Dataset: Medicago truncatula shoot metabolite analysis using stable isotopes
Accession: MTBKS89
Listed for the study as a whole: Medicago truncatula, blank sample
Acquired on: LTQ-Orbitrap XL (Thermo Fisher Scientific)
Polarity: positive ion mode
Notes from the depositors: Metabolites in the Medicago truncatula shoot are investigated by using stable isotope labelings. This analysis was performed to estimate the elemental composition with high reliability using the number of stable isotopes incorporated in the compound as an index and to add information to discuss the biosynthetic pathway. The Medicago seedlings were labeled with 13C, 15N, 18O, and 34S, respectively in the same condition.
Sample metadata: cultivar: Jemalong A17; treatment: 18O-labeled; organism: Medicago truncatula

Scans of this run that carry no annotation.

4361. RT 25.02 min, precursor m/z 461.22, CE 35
#MZ	Relative intensity
134.19	5
191.13	3
192.55	4
193.29	21
194.20	23
195.07	5
213.11	19
214.16	30
397.65	2
400.42	3
411.40	5
416.31	3
417.65	3
418.49	2
424.11	25
426.14	13
434.33	3
441.57	28
442.19	100
443.49	6
444.16	16
452.94	3

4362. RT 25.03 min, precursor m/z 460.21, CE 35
#MZ	Relative intensity
151.67	3
190.25	4
191.32	12
192.34	12
194.25	4
195.10	5
211.10	26
212.20	28
315.24	4
356.40	4
370.39	7
374.49	5
393.17	4
406.37	5
412.53	6
415.32	5
416.53	8
422.00	14
424.27	13
440.14	100
441.91	65
442.60	9

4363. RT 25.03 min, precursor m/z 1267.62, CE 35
#MZ	Relative intensity
525.72	15
543.13	11
778.05	57
782.47	79
835.71	29
857.91	5
877.26	6
895.64	47
927.46	10
1006.43	19
1043.28	11
1068.11	23
1087.34	23
1117.29	49
1120.83	5
1209.36	9
1221.78	17
1223.50	100
1246.41	21
1249.87	17
1267.41	39

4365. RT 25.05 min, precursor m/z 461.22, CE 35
#MZ	Relative intensity
133.12	12
139.03	2
173.22	2
191.16	8
193.01	64
194.07	2
211.08	11
212.30	10
213.24	41
398.23	2
399.10	3
405.24	4
422.31	6
423.13	23
424.23	4
425.16	10
439.43	6
440.49	69
441.12	100
442.05	14
443.01	14

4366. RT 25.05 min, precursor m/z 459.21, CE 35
#MZ	Relative intensity
133.04	9
151.12	8
163.03	5
165.13	7
173.23	5
191.22	32
193.04	8
211.10	100
233.21	5
283.43	6
295.32	21
297.28	14
390.90	6
393.62	6
413.21	6
414.59	7
415.45	28
420.62	12
421.36	8
429.38	5
439.16	80
441.01	62

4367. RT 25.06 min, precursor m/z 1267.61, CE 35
#MZ	Relative intensity
507.21	21
753.45	81
757.63	97
781.42	98
782.87	14
940.45	32
958.74	96
1045.21	33
1069.77	100
1071.54	61
1085.44	44
1087.00	16
1091.89	32
1121.72	37
1163.19	47
1184.14	44
1184.91	43
1203.40	61
1220.29	60
1249.24	54

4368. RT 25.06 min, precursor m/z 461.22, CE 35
#MZ	Relative intensity
133.05	5
134.15	5
149.13	3
191.19	3
192.22	5
193.17	22
194.10	18
211.27	4
212.36	10
213.17	24
214.18	43
413.40	3
416.27	2
424.27	14
426.27	5
430.14	3
432.70	3
440.74	3
442.00	100
443.67	12
444.34	13
453.15	3

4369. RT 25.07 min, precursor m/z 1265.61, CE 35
#MZ	Relative intensity
585.63	16
589.39	17
671.97	18
677.72	15
760.73	35
829.31	12
833.44	26
912.71	27
956.14	48
1006.91	13
1017.33	20
1026.92	100
1089.32	31
1097.16	35
1113.61	33
1115.05	28
1134.06	26
1211.85	43
1219.83	33
1221.60	13
1247.49	49
1248.91	67

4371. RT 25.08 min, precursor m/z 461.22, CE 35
#MZ	Relative intensity
133.11	21
139.16	4
149.12	4
167.02	6
173.20	5
191.12	13
192.43	11
193.17	58
194.27	4
211.13	28
212.17	17
213.14	100
405.04	3
422.13	5
423.07	18
424.12	4
425.12	9
439.33	5
440.23	28
441.09	89
442.24	12
443.11	10

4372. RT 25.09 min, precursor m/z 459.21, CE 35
#MZ	Relative intensity
133.13	10
149.16	4
151.19	3
163.19	3
165.16	6
173.26	3
191.10	24
193.08	9
211.16	100
283.29	7
295.21	26
296.32	24
297.36	8
397.21	5
413.22	3
415.33	9
421.10	5
423.12	9
438.42	5
439.04	37
440.27	6
441.09	27

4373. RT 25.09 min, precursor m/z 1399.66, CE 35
#MZ	Relative intensity
577.36	35
662.83	61
679.37	100
735.45	47
988.59	17

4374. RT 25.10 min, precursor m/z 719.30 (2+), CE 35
#MZ	Relative intensity
312.25	18
387.33	16
453.32	100
454.38	20
462.33	7
463.33	39
522.37	7
523.39	7
532.00	6
556.41	19
685.15	8
686.24	17
687.28	12
693.19	7
694.20	11
843.39	6
892.84	7
893.49	17
894.41	12
895.47	11
1025.44	8
1026.48	6

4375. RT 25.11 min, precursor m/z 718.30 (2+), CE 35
#MZ	Relative intensity
312.26	23
387.29	24
423.10	7
453.15	100
453.93	50
462.24	12
463.20	37
464.04	13
522.51	12
531.48	7
555.34	17
556.26	13
684.43	9
685.18	46
686.15	19
693.21	14
694.29	9
843.37	9
891.46	21
892.49	11
893.55	15
1023.25	9

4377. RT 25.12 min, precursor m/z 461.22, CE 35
#MZ	Relative intensity
133.10	23
139.08	4
151.16	3
153.21	4
167.15	5
173.18	4
191.14	9
192.30	8
193.15	44
211.14	35
212.29	24
213.22	100
295.29	4
297.31	3
399.35	3
423.00	7
425.26	5
439.46	4
440.32	12
441.10	40
442.24	8
443.09	7

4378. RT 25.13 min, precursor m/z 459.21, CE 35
#MZ	Relative intensity
133.09	11
149.16	3
151.17	2
165.10	4
167.17	3
191.20	20
193.20	8
209.26	4
211.25	100
283.31	3
295.24	21
296.27	23
297.36	7
413.35	2
415.43	5
421.13	4
423.07	7
439.13	29
441.06	21

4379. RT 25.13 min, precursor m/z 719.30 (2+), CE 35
#MZ	Relative intensity
312.20	17
387.22	18
388.02	9
423.01	7
453.19	100
454.07	52
463.22	39
463.87	14
522.77	10
546.35	7
556.53	23
557.46	12
685.40	8
686.33	8
694.11	10
700.33	7
701.23	8
845.48	7
893.56	16
894.57	10
895.44	14
1025.45	8

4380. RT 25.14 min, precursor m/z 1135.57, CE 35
#MZ	Relative intensity
472.58	19
593.63	27
605.10	11
623.28	6
638.11	36
655.36	45
659.54	7
775.54	30
797.33	9
870.76	14
879.71	20
897.35	17
911.50	50
966.15	25
973.74	21
988.21	17
1029.58	14
1071.48	29
1091.67	100
1105.55	14
1115.51	36
1117.50	12

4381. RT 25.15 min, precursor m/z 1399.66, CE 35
#MZ	Relative intensity
1377.86	100

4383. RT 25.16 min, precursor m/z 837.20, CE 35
#MZ	Relative intensity
271.13	14
272.11	3
273.13	100
274.19	13
275.31	2
294.18	6
295.33	2
296.20	11
303.10	4
305.15	17
357.29	3
368.99	2
371.08	5
387.12	21
388.23	5
389.12	37
390.17	6
447.26	4
449.12	34
450.17	5
625.16	3

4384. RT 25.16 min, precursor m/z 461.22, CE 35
#MZ	Relative intensity
133.10	10
151.09	2
153.14	5
163.18	2
167.23	5
173.11	4
191.25	3
193.10	33
211.22	11
213.19	100
399.27	4
417.27	5
423.20	3
425.17	6
440.98	32
443.14	10

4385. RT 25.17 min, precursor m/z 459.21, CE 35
#MZ	Relative intensity
133.17	9
149.16	5
151.08	3
163.26	2
165.11	3
173.18	3
191.19	27
193.18	11
209.12	3
211.17	100
295.20	13
296.29	9
297.34	5
413.25	3
415.31	9
421.11	3
423.14	8
439.12	19
440.46	3
441.31	15

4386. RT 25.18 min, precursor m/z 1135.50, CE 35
#MZ	Relative intensity
397.33	27
414.13	6
549.22	14
578.89	27
610.52	21
636.20	26
857.70	51
897.41	100
973.74	19
980.47	56
1049.64	32
1071.39	21
1075.44	12
1091.50	67

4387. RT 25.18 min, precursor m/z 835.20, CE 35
#MZ	Relative intensity
271.10	44
273.11	100
274.12	3
294.12	13
296.26	6
305.30	2
351.11	2
369.25	6
371.06	5
385.08	3
387.08	47
388.63	7
389.26	17
447.22	13
449.20	36
623.05	2
625.23	6

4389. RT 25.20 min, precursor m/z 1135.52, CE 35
#MZ	Relative intensity
455.36	29
473.29	100
501.10	47
518.89	77
618.97	33
630.95	36
633.45	13
647.37	35
659.18	11
665.17	65
677.30	18
694.48	25
695.14	12
823.08	16
840.97	43
856.63	12
954.75	11
970.88	14
972.40	15
988.94	47
1002.66	28
1117.65	13

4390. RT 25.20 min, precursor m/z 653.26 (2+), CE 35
#MZ	Relative intensity
279.13	2
377.18	2
394.07	13
448.21	4
453.24	3
484.43	4
514.29	8
572.33	4
587.24	12
621.39	3
622.19	3
630.15	2
635.12	7
787.22	5
805.15	3
849.31	3
877.26	2
895.28	100
991.22	5
1026.77	3
1027.41	33
1173.37	5

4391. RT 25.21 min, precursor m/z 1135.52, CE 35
#MZ	Relative intensity
549.40	47
558.65	100
626.98	53
650.71	31
681.86	74
707.50	71
775.45	36
807.64	54
864.00	34
898.12	92
939.24	93
972.86	32
974.69	30
1016.57	65
1090.44	50
1091.51	68
1092.53	35
1098.37	29
1100.69	39
1116.62	40
1117.80	30
1118.44	75

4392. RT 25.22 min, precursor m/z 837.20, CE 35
#MZ	Relative intensity
271.08	7
273.12	100
274.14	9
294.22	2
296.17	13
305.11	2
371.15	5
387.11	10
388.19	5
389.13	47
449.18	31
450.30	4
625.10	4

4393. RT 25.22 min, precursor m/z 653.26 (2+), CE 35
#MZ	Relative intensity
279.09	3
394.09	13
417.27	2
439.23	3
448.32	4
475.37	2
484.19	4
514.29	6
572.12	4
587.23	13
621.31	3
622.26	4
635.18	6
787.15	5
849.29	4
877.35	3
895.33	100
896.47	11
991.25	4
1027.37	31
1028.49	3
1173.34	5

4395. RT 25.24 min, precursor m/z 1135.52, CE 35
#MZ	Relative intensity
454.85	13
455.47	26
473.22	100
501.20	50
518.68	24
519.30	51
619.00	18
631.03	15
633.32	15
647.33	32
664.94	87
694.82	25
822.67	12
840.66	51
856.68	19
895.26	59
896.33	26
954.70	12
972.79	14
989.01	52
1002.40	17
1003.17	17

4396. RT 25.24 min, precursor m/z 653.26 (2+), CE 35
#MZ	Relative intensity
279.11	3
376.02	3
377.07	3
394.14	11
448.18	7
466.27	3
484.30	5
514.34	8
572.13	4
587.23	12
621.10	5
622.16	3
635.12	8
787.24	8
805.12	3
849.39	4
877.26	3
895.29	100
991.24	4
1027.39	29
1172.85	3
1173.57	4

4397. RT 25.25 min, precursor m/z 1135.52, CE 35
#MZ	Relative intensity
611.09	32
617.15	36
625.01	33
724.20	24
797.69	42
846.53	33
852.57	40
895.22	56
896.82	20
897.67	30
941.07	23
944.96	37
974.16	24
996.41	22
1004.25	63
1092.61	100
1102.35	39
1104.63	23
1105.95	25
1116.14	53
1117.66	35
1119.39	25

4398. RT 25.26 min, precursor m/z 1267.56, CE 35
#MZ	Relative intensity
549.30	7
565.34	43
567.31	6
693.32	9
759.00	25
761.33	10
943.62	16
1027.53	5
1028.27	9
1071.19	17
1086.85	16
1090.61	70
1091.77	100
1121.91	11
1135.07	21
1160.63	7
1166.79	8
1204.23	10
1222.78	4
1223.59	17
1235.47	16
1249.84	27

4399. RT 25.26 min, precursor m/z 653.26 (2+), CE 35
#MZ	Relative intensity
279.06	4
377.15	2
385.20	2
394.15	14
448.35	6
484.31	6
514.34	6
572.42	5
587.22	12
621.35	5
622.29	3
630.22	3
635.15	6
787.28	6
849.32	4
877.35	3
895.36	100
896.35	8
991.24	5
1027.33	30
1028.50	4
1173.47	3

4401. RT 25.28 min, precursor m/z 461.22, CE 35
#MZ	Relative intensity
133.12	7
153.21	5
163.17	3
173.18	4
191.16	11
192.16	7
193.19	59
194.19	2
211.19	25
212.35	18
213.19	59
404.89	3
415.36	4
422.26	5
423.08	18
424.36	6
425.16	9
439.08	3
440.19	24
441.13	100
442.21	18
443.13	15

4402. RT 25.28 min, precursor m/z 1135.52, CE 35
#MZ	Relative intensity
595.30	16
668.10	24
682.95	12
732.32	6
773.83	12
791.38	11
827.63	10
862.81	7
865.04	13
881.62	14
897.43	84
905.72	14
934.49	12
935.13	11
941.26	14
959.78	9
973.50	14
1073.66	14
1084.95	25
1091.25	100
1099.82	16
1117.24	30

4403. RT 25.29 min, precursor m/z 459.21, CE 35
#MZ	Relative intensity
173.06	5
191.20	28
193.11	12
209.20	4
211.22	65
236.81	6
249.07	4
271.31	6
295.25	8
297.39	8
371.36	7
373.42	9
411.35	7
413.34	7
415.33	100
423.19	22
426.29	5
438.50	6
439.11	35
439.88	5
441.02	46
441.97	5

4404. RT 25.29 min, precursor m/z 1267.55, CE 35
#MZ	Relative intensity
412.39	6
559.22	6
565.32	56
567.44	17
583.12	5
701.57	6
723.42	4
809.47	4
853.42	8
895.05	6
909.88	6
1015.23	18
1048.02	12
1072.51	9
1088.42	10
1089.67	8
1090.49	7
1091.58	100
1105.27	10
1223.83	5
1240.06	6
1247.45	8

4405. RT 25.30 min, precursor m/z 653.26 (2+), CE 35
#MZ	Relative intensity
279.09	8
387.16	16
388.01	7
394.10	6
397.11	6
447.22	5
448.12	14
514.26	9
530.21	6
587.16	21
619.13	5
620.15	6
621.25	18
635.22	14
787.21	6
892.73	5
893.52	32
894.64	52
895.41	100
1025.66	9
1026.66	15
1027.56	44

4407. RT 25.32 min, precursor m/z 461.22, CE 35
#MZ	Relative intensity
133.04	5
191.12	7
192.11	5
193.14	42
194.29	3
211.13	7
212.29	6
213.15	24
405.08	3
422.27	5
423.00	18
424.07	5
425.13	9
439.22	3
440.19	29
441.09	100
442.07	13
443.02	18

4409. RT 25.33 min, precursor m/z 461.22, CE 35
#MZ	Relative intensity
175.45	6
191.41	4
193.14	28
194.24	27
211.29	4
212.20	5
213.22	19
214.08	21
286.30	4
315.30	9
317.12	7
319.33	10
405.95	4
418.34	20
423.39	5
424.16	17
426.28	10
430.31	20
440.68	6
441.58	7
442.19	100
444.06	41

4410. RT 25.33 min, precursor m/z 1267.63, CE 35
#MZ	Relative intensity
565.33	44
566.51	8
567.36	3
725.42	11
929.49	3
941.52	2
989.62	3
1029.47	5
1045.39	6
1090.40	17
1091.01	7
1091.61	100
1113.35	2
1223.71	8
1250.74	3

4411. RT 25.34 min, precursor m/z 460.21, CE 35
#MZ	Relative intensity
177.28	19
190.18	12
194.32	11
211.30	12
317.20	13
318.44	13
340.94	15
344.36	11
382.41	10
385.13	10
396.40	11
411.58	10
414.37	29
416.39	55
424.31	18
428.11	100
431.60	15
440.35	26
442.14	79
443.20	40
449.72	11
451.57	17

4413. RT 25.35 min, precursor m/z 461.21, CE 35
#MZ	Relative intensity
133.14	6
135.12	3
175.27	3
191.20	5
192.43	8
193.18	37
194.28	2
195.22	2
211.03	5
212.30	5
213.11	31
421.75	3
422.99	19
424.08	4
425.16	11
440.08	25
441.08	100
442.08	14
443.06	16

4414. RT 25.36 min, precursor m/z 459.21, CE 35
#MZ	Relative intensity
135.02	3
175.35	13
183.93	8
191.13	13
202.21	3
211.07	29
305.47	4
314.34	5
364.28	6
373.13	11
394.98	3
401.40	5
405.22	4
413.50	5
415.19	100
423.05	6
427.19	23
439.15	33
441.15	43
442.23	3
450.38	8
459.36	4

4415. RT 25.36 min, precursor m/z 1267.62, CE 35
#MZ	Relative intensity
501.41	3
517.45	3
548.34	3
549.63	2
565.46	51
566.31	3
567.42	13
725.38	4
913.75	3
914.73	3
929.20	2
1019.23	3
1090.75	16
1091.55	100
1205.54	2
1240.51	4

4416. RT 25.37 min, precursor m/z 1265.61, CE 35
#MZ	Relative intensity
453.17	5
503.09	6
547.43	10
565.17	83
566.16	5
569.54	9
677.42	4
722.46	11
779.47	4
851.79	6
885.22	5
935.42	8
992.90	9
1066.35	6
1085.64	5
1087.55	19
1088.56	34
1089.54	100
1102.79	23
1121.48	10
1191.59	8
1220.60	14

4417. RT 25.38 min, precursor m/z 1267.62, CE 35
#MZ	Relative intensity
433.28	4
434.36	3
482.94	3
549.54	5
565.25	100
566.26	25
567.47	10
677.91	3
725.62	27
960.23	2
1038.25	5
1089.70	4
1090.90	22
1091.59	71
1092.61	71
1221.63	2
1252.16	5

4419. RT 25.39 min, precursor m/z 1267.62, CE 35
#MZ	Relative intensity
481.17	33
483.28	11
511.36	19
530.30	11
531.17	26
565.29	100
566.43	15
638.76	11
639.92	12
657.13	17
675.94	12
677.17	62
686.96	11
706.89	15
725.70	10
809.02	15
852.03	17
852.91	22
984.07	21
1089.47	34
1091.53	59
1092.48	31

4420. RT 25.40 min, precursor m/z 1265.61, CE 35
#MZ	Relative intensity
565.24	96
566.57	4
585.16	4
639.79	5
723.46	11
895.59	4
925.55	2
1016.78	5
1087.47	20
1089.10	100
1089.79	56
1129.77	7
1134.29	6
1205.26	2
1220.91	12
1247.25	9

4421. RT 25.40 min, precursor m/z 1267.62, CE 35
#MZ	Relative intensity
462.65	3
529.19	3
547.34	3
565.32	85
566.37	15
567.30	3
639.90	3
665.00	3
677.18	3
725.23	11
726.35	5
966.55	3
1090.73	14
1091.44	100
1092.31	69
1093.02	8
1128.94	3
1136.30	3
1163.89	4
1202.29	5
1223.43	3
1250.26	5

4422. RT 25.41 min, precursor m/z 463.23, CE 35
#MZ	Relative intensity
133.14	4
135.05	14
175.17	27
193.08	4
195.09	42
213.16	12
215.22	100
231.03	4
425.27	3
427.14	21
442.63	2
443.28	8
444.95	20

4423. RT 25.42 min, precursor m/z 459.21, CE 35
#MZ	Relative intensity
133.19	6
135.17	13
175.12	24
185.24	2
191.39	6
192.25	2
193.20	28
211.09	100
289.18	2
395.29	2
399.31	5
413.38	3
415.38	24
423.03	27
438.84	5
439.45	22
441.02	56
442.02	3
444.03	2
450.23	3

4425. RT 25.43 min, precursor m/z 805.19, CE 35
#MZ	Relative intensity
262.16	3
264.10	7
271.18	21
272.42	9
273.12	100
274.12	11
275.15	3
303.06	3
339.03	5
355.09	16
356.08	3
357.15	45
358.19	5
447.15	6
449.11	33
450.22	6

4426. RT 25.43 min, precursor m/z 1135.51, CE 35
#MZ	Relative intensity
540.97	16
549.73	21
628.60	21
673.45	31
689.04	27
703.23	28
727.54	58
797.87	43
887.67	67
906.97	29
943.37	30
953.04	27
955.62	31
986.59	19
988.41	23
1021.42	51
1087.64	50
1091.70	33
1093.84	69
1103.75	100
1115.27	17
1118.19	69

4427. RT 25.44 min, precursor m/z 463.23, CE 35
#MZ	Relative intensity
133.04	4
135.11	14
175.18	25
193.13	4
195.11	36
213.09	14
215.10	100
231.05	3
419.20	2
425.13	2
426.56	5
427.26	17
443.18	8
444.35	3
445.05	17

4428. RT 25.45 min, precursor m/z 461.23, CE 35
#MZ	Relative intensity
133.08	2
135.16	12
175.17	22
193.22	24
195.07	11
211.27	5
213.24	100
249.06	2
379.37	2
398.72	2
417.30	7
425.18	24
440.73	3
441.35	13
443.01	38

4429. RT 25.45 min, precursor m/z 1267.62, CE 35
#MZ	Relative intensity
565.24	83
566.65	6
567.36	5
585.31	2
724.64	3
725.53	14
1015.81	2
1089.09	3
1089.99	10
1090.90	11
1091.68	100
1093.54	5
1105.34	4
1135.79	8
1175.35	2
1249.48	3

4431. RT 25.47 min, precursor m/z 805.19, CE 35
#MZ	Relative intensity
262.27	2
264.00	9
271.17	24
273.07	100
274.10	11
275.13	3
303.11	3
339.00	4
355.06	15
356.09	3
357.15	41
358.12	5
447.07	6
448.27	2
449.20	27
450.19	6

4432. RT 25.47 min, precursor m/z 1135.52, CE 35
#MZ	Relative intensity
459.37	20
461.37	26
475.25	63
535.29	10
613.60	45
675.57	42
725.16	36
896.34	20
945.24	37
959.54	37
1073.69	100
1091.18	14
1117.44	25

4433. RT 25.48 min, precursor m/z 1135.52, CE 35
#MZ	Relative intensity
549.61	6
601.33	34
639.14	53
674.86	23
725.23	92
726.65	10
757.25	22
793.37	34
899.64	6
924.12	89
931.11	11
946.73	25
958.29	33
959.70	66
960.79	34
981.25	10
1090.63	21
1091.35	21
1092.42	100
1117.98	12
1118.68	11

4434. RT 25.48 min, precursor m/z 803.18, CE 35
#MZ	Relative intensity
262.20	10
264.11	6
271.14	64
273.14	100
275.18	2
337.23	3
339.12	3
355.08	36
356.59	4
357.24	24
447.15	24
449.23	26

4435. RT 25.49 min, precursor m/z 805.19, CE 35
#MZ	Relative intensity
264.15	8
265.18	7
271.13	3
273.13	100
274.16	60
275.18	4
276.18	2
303.18	2
339.26	3
340.19	3
355.15	3
356.08	3
357.14	47
358.14	25
449.18	23
450.20	22
630.26	2

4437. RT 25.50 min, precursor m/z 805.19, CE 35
#MZ	Relative intensity
262.21	3
264.06	9
271.12	22
272.20	5
273.20	100
274.16	11
275.17	3
338.99	4
355.18	16
357.01	42
358.15	5
447.18	8
448.50	4
449.18	28
450.20	5
